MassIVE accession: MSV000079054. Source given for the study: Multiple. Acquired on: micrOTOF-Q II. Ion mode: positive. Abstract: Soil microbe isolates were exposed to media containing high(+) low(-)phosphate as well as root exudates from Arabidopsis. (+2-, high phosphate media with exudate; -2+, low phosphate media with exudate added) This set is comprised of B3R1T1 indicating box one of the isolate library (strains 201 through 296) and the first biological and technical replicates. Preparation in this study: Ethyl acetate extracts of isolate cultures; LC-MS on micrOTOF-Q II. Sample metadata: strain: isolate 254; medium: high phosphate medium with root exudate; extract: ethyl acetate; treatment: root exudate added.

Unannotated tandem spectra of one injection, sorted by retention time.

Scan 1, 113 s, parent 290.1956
285.193 6
284.188 16
245.151 5
228.132 21
203.107 12
202.110 100
193.142 27
184.131 13
156.098 8
146.056 8
145.049 63
143.097 29
123.116 20

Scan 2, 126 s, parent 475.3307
475.325 100
472.765 8
414.853 6
405.887 8
395.822 5
377.865 8
374.440 8
346.156 17
343.316 8
335.209 6
332.872 15
287.890 9
285.182 11
284.178 8
260.164 6
216.130 6
202.113 5

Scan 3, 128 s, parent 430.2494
428.732 5
428.215 5
324.217 5
315.829 5
313.337 5
217.124 9
216.122 100
202.104 8
176.092 4
159.062 21
145.045 6
123.113 6
115.040 4

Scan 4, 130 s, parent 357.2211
350.226 100
341.222 79
332.225 21
300.689 21
299.910 34
290.899 51
282.893 30
272.888 21
258.171 25
256.887 36
254.902 25
248.940 31
230.937 19
229.975 31
226.105 33
216.893 40
203.113 30
202.110 28
123.119 27

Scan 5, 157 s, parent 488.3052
486.256 27
470.286 64
446.869 66
430.842 48
428.854 100
414.270 31
412.847 25
410.848 70
394.823 34
392.829 70
389.967 36
375.823 59
374.814 68
374.174 41
368.882 40
347.652 41
341.311 37
332.857 33
314.844 44
296.841 30

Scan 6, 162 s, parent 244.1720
244.170 100
242.158 8
221.928 7
172.078 9
162.006 5
160.072 4
159.070 36
151.916 6

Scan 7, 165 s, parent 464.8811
463.359 76
462.358 100
413.288 5
412.291 10
388.281 15
379.938 7
373.862 7
363.272 26
362.270 96
343.820 6
335.356 7
329.193 9
322.244 9
322.031 9
295.239 7
293.199 5
266.177 38
227.140 6
219.173 13
209.132 5

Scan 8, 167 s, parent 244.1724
244.170 100
242.147 2
230.923 2
194.903 2
172.078 4
160.072 3
159.066 14
149.092 3

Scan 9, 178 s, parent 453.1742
453.173 32
450.254 8
411.171 6
410.184 29
409.180 100
404.853 6
373.848 5
368.863 12
328.845 6
325.161 8
305.055 6
189.066 8

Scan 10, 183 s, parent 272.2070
272.204 100
270.189 22
186.090 2
185.085 3
184.076 3
173.084 1
172.077 3
160.074 1
159.069 9

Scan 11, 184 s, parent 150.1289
150.129 100
136.106 4
135.104 39
134.093 18

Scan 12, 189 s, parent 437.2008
410.730 76
380.200 81
346.239 88
342.861 48
337.866 53
315.846 45
314.857 55
303.125 100

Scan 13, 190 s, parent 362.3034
354.160 6
353.141 6
342.324 9
341.321 11
340.320 63
338.901 7
335.154 17
329.885 8
323.174 5
317.138 16
312.358 5
312.263 5
310.221 6
302.199 23
301.174 5
290.894 6
284.863 10
284.260 17
284.186 6
283.262 100
123.112 17

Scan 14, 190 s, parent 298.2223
296.204 28
282.054 8
281.053 7
268.010 8
265.026 6
210.079 6
207.029 7
199.100 9
186.088 15
173.086 15
172.078 44
160.079 5
159.067 100
158.064 5

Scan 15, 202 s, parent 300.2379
298.218 100
277.081 21
266.946 16
185.084 34
184.079 16
159.070 93

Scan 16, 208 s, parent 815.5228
419.176 100

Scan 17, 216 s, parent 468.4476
369.356 26
368.352 100
329.324 4
328.320 14
312.297 17
311.293 52

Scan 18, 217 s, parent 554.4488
552.357 13
551.356 45
538.357 8
473.351 5
366.337 7
341.321 31
340.322 100
284.265 11
283.262 34
255.157 5

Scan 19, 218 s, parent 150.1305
150.127 100
136.106 6
135.103 46
134.095 13
120.078 5

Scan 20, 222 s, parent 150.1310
136.106 5
135.103 100
134.097 20

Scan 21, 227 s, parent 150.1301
150.129 100
136.107 4
135.104 45
134.099 7
120.084 5

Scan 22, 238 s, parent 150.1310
150.127 100
136.106 11
135.103 44
134.100 8

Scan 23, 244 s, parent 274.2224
274.219 100
260.206 3
259.198 12
258.189 23
245.168 3
244.169 3
242.153 2

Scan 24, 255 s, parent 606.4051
604.854 100
604.415 72
603.437 60
563.411 74

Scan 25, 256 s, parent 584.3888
584.380 100
582.580 2
519.307 5
168.102 3

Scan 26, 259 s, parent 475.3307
475.327 99
473.359 5
473.252 6
435.275 9
419.245 11
418.253 19
391.209 9
364.188 8
363.182 21
362.189 100
307.129 15
306.126 45
296.192 9
251.053 10
250.062 32

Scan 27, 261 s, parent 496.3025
494.263 91
493.309 61
441.207 100

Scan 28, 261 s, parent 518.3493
518.344 100
516.387 8
516.272 11
515.394 15
477.321 4
419.231 7
364.185 11
363.169 34
307.120 6
251.053 5

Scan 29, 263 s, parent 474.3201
474.317 25
419.230 7
364.174 22
363.170 100
362.184 4
308.113 17
307.110 80
306.123 4
252.051 12
251.047 62

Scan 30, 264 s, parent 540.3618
538.334 7
499.281 10
498.284 29
497.281 100
496.295 6
441.210 12

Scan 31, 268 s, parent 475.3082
472.485 12
381.182 17
364.177 31
363.172 87
309.111 11
308.120 20
307.111 95
252.050 27
251.046 100

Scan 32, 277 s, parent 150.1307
150.128 100
136.109 8
135.104 44
134.097 8

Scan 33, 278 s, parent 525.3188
523.568 36
523.291 60
481.279 48
322.865 47
276.118 47
275.122 100
229.153 31

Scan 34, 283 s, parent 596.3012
555.125 9
553.441 11
498.273 42
497.275 100
487.413 10
481.280 13
442.207 9
441.219 20

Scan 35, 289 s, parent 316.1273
316.123 100
302.240 9
301.246 15
300.235 16
300.086 8
286.216 3
273.097 4
262.058 16
261.066 4
260.059 73
163.122 4
154.015 9
135.091 4
123.079 5

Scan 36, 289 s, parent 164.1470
150.121 24
149.120 100
148.111 19
135.106 66
134.094 41
120.075 12

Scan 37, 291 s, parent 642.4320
640.585 48
640.414 54
639.398 100
603.431 65
601.436 28
599.423 58
585.356 31
193.079 28
189.166 28

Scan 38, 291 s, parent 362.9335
360.378 75
300.884 100

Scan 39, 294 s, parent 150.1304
150.127 100
136.107 7
135.103 49
134.096 9

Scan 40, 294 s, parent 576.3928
574.531 76
573.529 86
573.398 100
539.427 37
537.494 48
537.318 34
535.386 53
533.362 45
527.503 52
468.858 36
454.390 41
408.217 51
382.836 36

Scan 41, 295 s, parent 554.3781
552.534 25
552.357 15
551.907 7
551.641 14
551.326 100
550.634 10
530.263 11
529.429 8
499.325 9
423.329 7
374.714 9
316.224 10
313.187 9
309.277 11
270.275 20

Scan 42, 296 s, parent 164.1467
164.145 100
149.119 24
148.114 10
135.104 26
134.096 19
120.077 5

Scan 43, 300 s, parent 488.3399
488.333 100
486.481 5
486.288 3
484.294 11
470.294 7
450.290 5
449.291 16
448.278 7
447.289 11
425.327 7
330.896 4
259.133 7
240.914 5

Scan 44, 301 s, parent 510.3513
508.320 24
507.477 14
507.309 100
484.316 27
473.270 12
468.367 21
467.326 16
455.127 12
325.276 18
308.917 16
209.071 27

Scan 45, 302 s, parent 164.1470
164.144 100
162.111 5
149.118 36
148.113 13
147.086 5
135.102 21
135.053 5
134.096 28

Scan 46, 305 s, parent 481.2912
479.350 38
478.444 22
478.286 30
442.297 33
441.313 31
440.302 24
439.291 100
438.299 26
437.295 54

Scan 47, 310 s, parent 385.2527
275.117 6
274.126 17
273.121 100
162.990 4
160.996 50

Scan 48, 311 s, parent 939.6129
937.573 100
663.407 8
662.401 25
661.400 59
660.387 6
659.391 6
639.416 11
637.403 9
632.393 16
631.391 24
583.358 7
301.174 11
259.167 12
220.177 8
219.173 44

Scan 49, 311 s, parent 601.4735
598.371 5
561.400 5
329.168 26
328.163 100

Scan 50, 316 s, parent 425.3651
425.359 100
423.326 11
407.279 2
385.162 1

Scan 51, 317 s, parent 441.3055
441.300 100
439.338 46
438.327 83
437.324 38
422.296 6
316.160 7
315.163 11
